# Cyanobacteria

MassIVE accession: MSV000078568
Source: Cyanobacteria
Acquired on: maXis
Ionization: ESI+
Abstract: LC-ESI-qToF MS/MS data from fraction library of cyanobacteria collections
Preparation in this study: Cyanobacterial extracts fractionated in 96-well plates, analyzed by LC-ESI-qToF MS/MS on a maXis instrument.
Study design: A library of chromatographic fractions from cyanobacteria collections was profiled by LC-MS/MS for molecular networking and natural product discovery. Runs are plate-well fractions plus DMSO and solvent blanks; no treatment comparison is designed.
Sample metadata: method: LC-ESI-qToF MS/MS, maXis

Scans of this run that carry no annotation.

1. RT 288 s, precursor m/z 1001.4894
546.2208 49
544.2066 46
543.2018 65
542.2005 214
541.2073 69
540.2001 138
496.1962 98
495.1992 42
494.1969 46
481.2322 143
480.2307 475
479.2355 386
478.2331 999
440.1671 115
438.1686 76
435.1985 41
432.1984 54

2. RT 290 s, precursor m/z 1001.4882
548.0799 45
546.0808 96
542.0612 176
541.0673 98
540.0627 153
497.0711 56
496.0636 96
494.0748 89
481.1112 134
480.1085 264
479.1142 217
478.1125 999
458.0574 49
440.0591 92
438.0583 102

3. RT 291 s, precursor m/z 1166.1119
712.9728 180
712.4646 339
711.9751 310
711.4670 422
710.9736 270
710.4722 347
707.4857 163
706.4825 269
705.9855 170
705.4854 473
704.9920 430
704.4888 388
703.9876 328
703.4952 255
512.9171 214
511.9105 334
510.9105 319
509.9122 497
484.9632 256
484.4634 275
483.9636 540
483.4619 370
482.9649 594
481.9679 165
478.4753 183
477.9803 361
477.4810 688
476.9803 999
476.4829 984
475.9820 856
475.4856 430
474.9845 427
458.0126 279
456.0169 732
426.0057 425
424.0083 395

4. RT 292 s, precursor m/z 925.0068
703.6679 55
703.1680 61
702.6683 128
494.0693 63
478.1100 60
476.1031 75
475.1048 293
458.1314 145
457.1371 184
456.1357 999
426.1146 72
425.1195 102
424.1174 453

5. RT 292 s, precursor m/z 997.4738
546.0794 88
544.0562 102
543.0718 57
542.0643 237
541.0681 331
540.0654 868
538.0800 54
536.0970 84
512.0744 73
496.0633 146
495.0777 182
494.0703 448
481.0544 49
480.1127 227
479.1110 174
478.1106 999
464.5373 49
458.0587 97
457.0659 64
456.0659 85
450.8357 52
448.2708 55
440.0603 183
439.0573 89
438.1301 53
438.0604 355
434.0867 205
433.0914 100
432.0856 378
410.0704 135
362.0630 79
360.0764 68
331.1153 65
319.1155 49
289.0674 53
255.9456 46

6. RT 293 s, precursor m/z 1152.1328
930.7277 41
930.2398 53
704.1678 61
703.6641 154
703.1680 107
702.6696 397
695.6807 55
694.6870 45
494.0710 50
476.1017 327
475.1047 999
468.1103 143
467.1164 143
456.1315 117
424.1200 61

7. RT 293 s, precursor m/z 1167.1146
713.8359 228
713.3307 204
712.8283 522
712.3343 439
711.8315 675
711.3331 392
710.8325 515
706.3544 235
705.8427 219
520.1663 337
518.1743 180
515.1779 283
513.1746 268
512.1698 300
511.1740 266
510.1680 999
484.7079 255
484.2088 668
483.7140 447
483.2112 546
482.2362 212
480.1600 280
479.2213 197
478.7202 191
478.2233 409
477.7263 286
477.2200 608
476.7207 314
476.2229 303
458.2484 291
457.2516 204
456.2501 776
455.2392 234
425.2275 270
424.2254 737
420.2722 187

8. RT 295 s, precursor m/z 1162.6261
932.4639 43
931.9642 45
711.8280 43
710.8294 46
706.3419 44
705.8453 81
705.3448 148
704.8469 214
704.3470 281
703.8455 422
703.3459 184
702.8483 304
496.1955 48
494.1987 70
478.2266 118
477.7272 136
477.2224 275
476.7246 409
476.2244 836
475.7268 526
475.2245 999
459.2535 40
458.2447 54
456.2498 110
424.2239 57

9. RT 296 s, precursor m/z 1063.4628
611.1849 100
610.3162 66
610.1962 310
609.2597 52
609.1990 88
608.1889 618
607.1593 58
606.2722 69
606.1684 58
565.1892 55
564.1857 90
562.1826 192
556.1985 55
496.1912 80
495.2053 53
494.3156 53
494.1935 58
481.2386 116
480.2944 66
480.2291 152
480.0546 67
479.2348 368
478.6561 66
478.3272 51
478.2306 999
476.2082 73
456.1747 62
454.1709 56
438.1635 53
435.1967 51
433.2229 65
433.1401 59
419.2349 56
372.2859 55
198.9602 63
189.0304 53

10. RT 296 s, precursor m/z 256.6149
250.1096 270
249.1025 491
248.1654 367
248.1016 723
239.1209 999
231.1662 292
231.1087 313
231.0754 265
216.0990 270
214.1027 362
207.1717 259
199.0808 297
194.0757 400
191.0108 324
179.0323 265
109.0310 297

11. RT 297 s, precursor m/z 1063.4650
613.2295 52
612.1847 106
611.1838 52
610.1899 191
609.1938 99
608.1892 407
602.1581 51
563.1843 100
562.1850 177
556.0783 52
544.1700 49
535.1743 61
516.1966 61
512.1642 74
511.1712 44
495.1961 64
494.2008 134
482.2323 74
481.2308 75
480.2253 184
479.2360 252
478.2317 999
459.8326 46
456.1786 52
443.2086 49
442.2485 54
440.1587 54
438.1704 100
432.1940 109
405.3238 55
399.7067 52
363.1377 48
362.0632 62
352.2967 58
338.0236 62
296.0909 45

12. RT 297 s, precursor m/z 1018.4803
1014.4111 107
977.5626 75
566.2154 82
565.2087 143
564.2067 205
563.2058 191
562.1793 125
560.1560 102
559.1944 325
558.1967 78
557.1859 152
518.7665 75
504.2886 114
502.2145 89
499.2028 84
497.1896 98
496.1973 146
496.1619 75
494.1985 209
488.1557 75
483.7892 75
480.2288 508
479.2374 371
478.2306 999
468.1953 73
459.1838 77
420.6740 105
410.1254 100
397.6644 87
395.1803 78
372.7849 75
353.2124 77
342.0378 73
255.9654 103
250.0372 80
231.9838 93

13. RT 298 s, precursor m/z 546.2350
515.2381 48
498.1992 51
497.2017 121
481.2359 67
480.2321 350
479.2382 363
478.3996 50
478.2299 999
477.9297 42
466.1870 40
465.1783 51
442.1948 43
442.1571 45
441.1660 47
428.2014 49
420.1850 45
415.2599 53
397.2167 41
374.1968 50
360.1881 41
329.3367 45
321.7468 57
314.1894 43
201.0316 55
198.0128 49
195.9990 51
188.0387 41
187.0332 54
165.0585 62

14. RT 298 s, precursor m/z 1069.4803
610.1866 83
609.1937 65
564.1767 47
554.4639 49
518.1692 42
496.2097 68
481.2333 116
480.2976 49
480.2329 351
479.2362 198
478.3310 43
478.2337 999
438.2534 45
434.1960 58
377.0546 48

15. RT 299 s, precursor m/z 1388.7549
933.9626 49
932.9673 91
932.4693 123
931.9728 87
931.4702 137
930.9734 87
930.4637 42
711.8394 42
705.3500 85
704.8425 74
704.3441 155
703.8439 228
703.3500 162
702.8441 281
477.7242 108
477.2223 430
476.7241 530
476.2235 979
475.7284 536
475.2247 999
456.2485 77
424.2233 46

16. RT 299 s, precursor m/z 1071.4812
934.4975 41
798.3049 50
620.1783 40
615.2870 41
614.2034 47
608.2144 51
565.1844 46
564.1898 53
510.1737 69
497.2033 42
482.2552 52
481.2345 51
480.2303 345
479.2372 264
478.4040 48
478.2329 999
471.0162 55
459.1763 43
434.2137 64
432.2298 44
189.1674 50
119.0504 40

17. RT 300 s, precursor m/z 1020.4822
568.2385 120
567.1779 80
566.2140 73
565.2031 64
564.2112 131
563.2097 207
562.1852 65
560.2893 72
560.1729 64
518.1760 118
506.1743 72
502.2047 56
500.2402 142
495.2146 57
481.2333 64
480.2293 295
479.2370 298
478.2340 999
473.1391 73
452.2226 61
443.1829 73
442.1718 57
441.1556 65
434.2113 84
430.1637 56
424.1961 73
407.1373 61
379.1053 61
363.2005 99
361.1480 73
354.0960 64
339.9255 70
327.9947 69
275.9593 72
185.1087 75
79.0986 62

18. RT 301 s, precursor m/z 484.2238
482.2372 405
481.2335 999
480.2308 80
456.2524 72
426.2216 46
425.2339 43
424.2238 110

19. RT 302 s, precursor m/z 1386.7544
933.9661 75
932.9708 63
932.4785 148
931.9608 120
931.4648 102
930.4697 47
704.8461 123
704.3633 77
703.8433 119
703.3416 157
702.8455 251
480.7173 42
477.7250 212
477.2196 246
476.7256 394
476.2227 999
475.7258 505
475.3008 52
475.2228 672
474.9928 52
460.9598 54
456.2557 53
432.3120 42
341.2251 48

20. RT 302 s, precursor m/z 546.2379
543.1401 44
498.1908 72
497.2026 43
494.1963 42
481.2373 74
480.2320 404
479.2350 333
478.2334 999
468.2008 56
459.5297 41

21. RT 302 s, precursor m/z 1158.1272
932.9698 52
932.4899 50
931.9622 100
930.9925 64
930.4706 45
706.8466 51
706.3519 76
705.8333 68
705.3471 123
704.8503 169
704.3380 300
703.8459 347
703.3522 282
702.8447 317
494.1935 89
480.2276 55
479.2257 64
478.7314 40
478.2256 59
477.7274 85
477.2207 236
476.7254 225
476.2224 500
475.7278 569
475.2253 999
459.2951 40
458.2483 66
456.2509 84

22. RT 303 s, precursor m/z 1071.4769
659.9799 50
617.1682 53
616.1650 79
614.2599 70
614.1957 53
613.2000 56
612.1924 63
610.2273 65
610.1851 56
608.1449 56
587.2654 57
581.1715 50
563.1891 57
505.1157 60
494.2113 66
482.2368 59
481.2348 165
480.3072 57
480.2308 317
479.2397 408
478.2862 113
478.2321 999
478.1509 99
476.2383 66
457.2546 55
450.3282 52
440.1671 50
434.2109 43
433.3842 65

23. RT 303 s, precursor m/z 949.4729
725.3206 77
724.8812 61
719.3254 74
718.3384 77
717.8318 60
695.8453 87
676.1863 66
499.2473 92
498.2090 73
497.1986 155
496.2022 285
495.3876 56
495.2109 254
494.2073 999
493.8686 63
492.2451 263
491.2277 67
491.1747 63
490.2244 64
489.7117 60
489.1658 71
481.2343 91
480.2328 177
479.2277 129
478.2357 328
476.2489 61
466.2045 57
459.2567 68
459.2141 59
432.1861 63
430.2622 60
424.2260 63
370.2421 61
265.1160 70
220.0543 70
183.0862 60

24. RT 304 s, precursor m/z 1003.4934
548.2759 49
548.2098 103
547.2200 49
546.2144 90
544.1962 50
542.2052 70
498.1912 43
497.2127 43
481.2361 110
480.2306 511
479.2334 348
478.2335 999
438.1943 40

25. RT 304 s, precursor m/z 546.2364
510.1727 46
498.1893 49
497.1879 154
483.1650 44
482.6692 44
482.2488 44
481.2319 154
480.2317 446
479.2339 459
478.2334 999
476.2249 63
474.1992 52
462.0410 64
456.2422 93
443.1234 54
436.1956 44
426.2248 52
405.1874 46
403.1831 54
396.0231 46
342.1517 49
321.1825 93
313.2015 63
284.1505 47
258.3138 52
248.1684 43
229.9876 59
227.9972 56
226.0334 44
210.9724 65
206.0018 51
203.0280 49
194.0451 49
193.0070 65
176.0098 49
119.0501 61

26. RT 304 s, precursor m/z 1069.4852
618.1371 46
617.1430 55
614.2003 48
613.1404 72
612.7906 47
612.1700 46
610.1838 120
609.2057 97
608.1908 64
565.1799 82
563.1844 72
562.1788 47
559.2383 59
557.2589 55
537.1046 55
530.1727 56
518.1772 56
510.1906 48
494.2000 43
492.8517 50
481.2388 103
480.2882 76
480.2307 353
479.2338 283
478.2310 999
458.2548 50
440.1793 59
438.1708 51
433.2182 58
424.1624 54
381.1764 50
372.9961 46
364.1447 54
325.9862 47
256.0895 90

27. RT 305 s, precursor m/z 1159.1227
932.9593 60
708.3295 63
706.8262 70
706.3444 114
705.8531 174
705.3565 155
704.8461 242
704.7486 72
704.3497 263
703.8414 399
703.3387 194
702.8398 371
512.2101 66
502.1985 60
495.2010 65
480.2327 118
479.2161 79
478.7169 83
478.2298 139
477.7220 229
477.2216 128
476.8586 72
476.7243 528
476.2227 937
475.7756 60
475.7231 739
475.2244 999
473.3323 79
459.2814 60
459.2441 60
458.2503 62
456.2475 114
451.3160 89
439.1754 60
420.1592 60
402.2721 72

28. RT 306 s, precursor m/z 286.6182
268.1187 802
262.1451 484
258.1047 620
257.1089 840
257.0111 409
249.1031 409
248.1040 999
241.1093 371
239.1266 484
234.0976 348
232.0894 371
230.1141 401
225.0589 454
223.0840 363
218.0864 401
203.0079 348
201.1043 394
172.9736 598
147.0458 454
69.9466 477

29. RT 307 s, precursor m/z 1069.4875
917.2442 46
869.2539 49
618.1660 43
615.1616 48
610.1932 64
608.1813 159
566.2049 50
564.1999 85
562.1722 49
551.1730 43
532.1716 41
496.1876 51
494.2304 56
492.2372 55
490.3098 61
488.1400 43
483.7621 43
481.2266 255
480.2326 400
479.2367 216
478.2319 999
473.0034 41
460.2031 46
459.5459 56
439.1815 41
435.2080 41
434.1874 44
426.0164 57
371.4523 55
371.1072 42
327.2913 44
326.1115 46

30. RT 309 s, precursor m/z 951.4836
854.8281 52
852.1248 52
642.2725 62
500.2224 52
499.2370 52
499.2047 50
498.9139 52
498.2415 73
498.2015 50
497.2025 117
496.2008 322
495.2076 246
494.2058 999
494.1326 59
493.2345 45
492.2516 235
491.9454 69
490.7192 65
481.2407 147
480.2281 147
479.2369 122
478.2273 233
467.2000 55
466.1812 56
440.1757 65
435.0665 56
434.1997 59
432.1887 47
297.2485 58
236.0806 73
207.9854 58
164.1158 53

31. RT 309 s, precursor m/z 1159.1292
932.0006 79
931.4628 77
710.8091 111
707.3384 83
705.8531 75
705.3509 75
704.8395 162
704.3442 209
703.8408 139
703.3520 201
702.8402 201
701.3384 73
699.1980 100
636.1896 88
621.1222 75
541.2153 83
532.1661 88
496.1947 205
487.2076 77
478.7021 98
478.2375 141
477.2238 310
476.7261 574
476.4030 73
476.2888 87
476.2254 624
475.7258 579
475.2861 102
475.2217 999
473.1584 73
466.2410 77
466.2073 92
456.2524 134
438.1639 87
425.2255 132
424.2226 75

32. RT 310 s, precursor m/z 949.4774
725.6129 61
718.8373 78
512.1868 56
498.2344 57
497.2081 126
496.1975 612
495.2061 452
494.8270 65
494.2031 999
493.2560 190
492.2494 413
490.1793 59
489.7056 64
481.2349 120
480.2330 199
479.2376 56
478.9982 57
478.2294 239
474.2152 73
459.2296 78
458.2109 97
438.1765 54
437.8432 62
424.9526 67
424.2268 56
422.1637 56
410.1712 73
406.1642 64
400.8758 64
392.2256 80
200.0443 67

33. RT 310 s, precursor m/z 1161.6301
934.4808 91
931.4479 89
711.8342 106
710.2310 89
710.1885 78
706.3394 83
705.8500 95
704.8438 329
704.3448 303
704.1662 104
703.9976 119
703.8494 199
703.3475 284
702.8434 244
637.1938 85
496.1824 85
494.1891 163
483.1926 98
479.2259 89
478.2300 257
477.7175 89
477.2212 197
476.7267 607
476.2210 961
475.7258 793
475.2244 999
472.0294 89
468.1852 78
467.7154 83
458.2561 163
457.2573 85
456.2439 81
424.2017 83
422.1637 93
388.2671 91
362.9182 91

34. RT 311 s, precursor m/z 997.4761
546.2176 170
545.1887 97
543.2076 151
542.2026 450
541.2010 369
540.2048 882
539.2497 76
538.2559 76
538.1945 68
536.2333 89
497.1907 120
496.1988 189
495.1953 195
494.1958 577
481.8026 70
481.2293 82
480.2342 262
479.2365 543
478.2302 999
476.1541 106
458.2345 82
452.2289 71
442.1742 97
441.1919 130
441.1648 94
440.1674 301
439.1778 98
438.1720 480
434.1924 89
433.1952 118
432.1944 232
431.0205 70
410.1795 86
380.1871 85
360.1637 68
358.0181 92

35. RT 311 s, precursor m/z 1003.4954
1000.4380 46
550.3035 40
549.2145 65
548.2053 71
547.2300 75
546.2180 92
546.1402 64
543.1910 87
542.2047 60
497.2017 44
496.1919 60
481.2326 137
480.4539 41
480.3361 48
480.2325 388
479.2372 223
479.0112 41
478.2336 999
478.0623 41
453.1264 42
451.1927 42
441.2308 43
433.1963 58
296.0830 48
243.8916 46
118.1007 47

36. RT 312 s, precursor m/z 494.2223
492.2453 910
491.2394 625
478.2839 874
478.2336 517
475.1774 999
471.2080 839
469.8871 767
466.1805 607
465.2401 696
455.1319 625
455.0003 696
454.7075 732
449.6510 910
447.2069 696
442.2049 678
441.2346 981
432.2109 732
429.6828 892
424.8908 696
419.1754 839
406.1782 642
404.2773 696
401.1704 767
400.2423 625
339.1683 696
147.0455 821
137.0948 785

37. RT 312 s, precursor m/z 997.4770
546.2188 125
545.2011 113
545.1431 74
544.2081 94
543.2104 158
542.3405 77
542.1991 471
541.2028 237
540.2065 759
538.2535 88
536.2564 79
530.9638 77
497.2090 88
496.1962 350
495.2018 158
494.1995 345
480.2280 147
479.2296 160
478.2334 999
458.2277 110
457.1861 82
456.1828 104
450.1997 98
440.1691 183
439.1742 90
438.1706 485
435.1822 85
434.1943 167
433.1966 101
432.1970 172
430.2191 110
422.1634 110
414.2486 81
402.2234 99
389.1927 74
311.8707 102

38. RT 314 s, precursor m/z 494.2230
492.2474 999
491.2370 380
469.3862 290
467.2417 355
466.2354 271
462.2612 245
460.2654 245
456.1847 232
444.2277 271
443.1840 277
438.3421 335
438.1645 348
437.2471 342
429.3934 226
424.2095 290
424.1691 232
418.0068 342
413.0540 284
410.1675 309
403.1731 290
397.4242 232
320.0621 271
279.1565 238
262.1372 174
177.0506 258
133.9925 264

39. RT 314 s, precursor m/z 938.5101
481.2341 262
480.2319 999
479.2369 482
478.2337 923

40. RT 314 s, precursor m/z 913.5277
459.2526 91
458.2469 349
457.2544 230
456.2496 999
426.2212 205
425.2271 151
424.2254 580
407.2227 44
380.2097 43
370.2388 76
236.2002 50
220.0524 122
218.0589 245
202.0428 65
200.0494 127
189.1630 45
184.0274 41
183.0185 42
182.0376 54
165.0563 47
164.0694 151
155.0246 64
